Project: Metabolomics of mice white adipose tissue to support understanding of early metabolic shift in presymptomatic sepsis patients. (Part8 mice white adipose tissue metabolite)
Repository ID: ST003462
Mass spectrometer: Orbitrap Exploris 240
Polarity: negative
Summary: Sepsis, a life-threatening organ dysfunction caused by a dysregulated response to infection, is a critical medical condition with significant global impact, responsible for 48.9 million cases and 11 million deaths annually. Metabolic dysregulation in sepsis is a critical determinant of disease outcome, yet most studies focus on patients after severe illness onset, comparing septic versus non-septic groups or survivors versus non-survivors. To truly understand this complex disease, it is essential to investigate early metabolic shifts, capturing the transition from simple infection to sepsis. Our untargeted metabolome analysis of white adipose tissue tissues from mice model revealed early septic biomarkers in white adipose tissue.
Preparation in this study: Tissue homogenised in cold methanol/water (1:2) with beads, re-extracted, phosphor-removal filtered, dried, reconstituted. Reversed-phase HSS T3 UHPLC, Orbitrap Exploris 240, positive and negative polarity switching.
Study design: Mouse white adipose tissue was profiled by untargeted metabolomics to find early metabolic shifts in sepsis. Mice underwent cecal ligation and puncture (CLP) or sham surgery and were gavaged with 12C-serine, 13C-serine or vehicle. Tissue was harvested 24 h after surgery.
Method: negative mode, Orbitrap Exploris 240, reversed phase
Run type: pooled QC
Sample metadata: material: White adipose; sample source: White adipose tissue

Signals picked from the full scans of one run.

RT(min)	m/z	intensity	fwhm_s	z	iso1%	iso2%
1.02	178.949	1.9e5	5	-	-	-
1.02	450.844	1.8e5	4	1	9	17
1.02	134.875	1.8e5	4	-	-	-
1.02	302.874	1.7e5	3	-	-	-
1.02	101.941	1.3e5	47	-	-	-
1.02	548.852	1.1e5	3	-	-	-
1.02	306.869	1.1e5	4	-	-	-
1.02	564.827	9.9e4	3	1	12	32
1.02	144.904	9.3e4	4	-	-	-
1.02	178.865	8.9e4	4	-	-	-
1.02	334.824	6.8e4	4	-	-	-
1.02	532.875	6.4e4	3	-	-	-
1.02	182.860	5.7e4	4	-	-	-
1.02	326.792	5.6e4	4	-	-	-
1.02	150.954	5.6e4	3	-	-	-
1.02	308.826	5.5e4	4	-	-	-
1.02	308.906	5.4e4	3	-	-	-
1.02	188.894	5.4e4	4	-	-	-
1.02	303.913	5.3e4	4	-	-	-
1.02	100.914	5.1e4	3	-	-	-
1.02	365.884	5.1e4	4	-	-	-
1.02	100.905	5.0e4	9	-	-	-
1.02	154.933	4.9e4	3	-	-	-
1.02	276.914	4.8e4	4	-	-	-
1.02	102.911	4.7e4	3	-	-	-
1.02	266.885	4.5e4	4	-	-	-
1.02	307.907	4.4e4	3	-	-	-
1.02	129.936	4.3e4	34	-	-	-
1.02	110.943	4.3e4	4	-	-	-
1.02	338.819	4.2e4	3	-	-	-
1.02	117.936	3.9e4	36	-	-	-
1.02	118.966	3.9e4	3	-	-	-
1.02	298.797	3.9e4	4	-	-	-
1.02	306.829	3.9e4	4	-	-	-
1.02	289.949	3.8e4	4	-	-	-
1.02	305.872	3.3e4	6	-	-	-
1.02	438.864	3.3e4	3	-	-	-
1.03	136.872	1.8e5	4	1	10	28
1.03	179.936	1.5e5	43	-	-	-
1.03	143.935	9.5e4	50	-	-	-
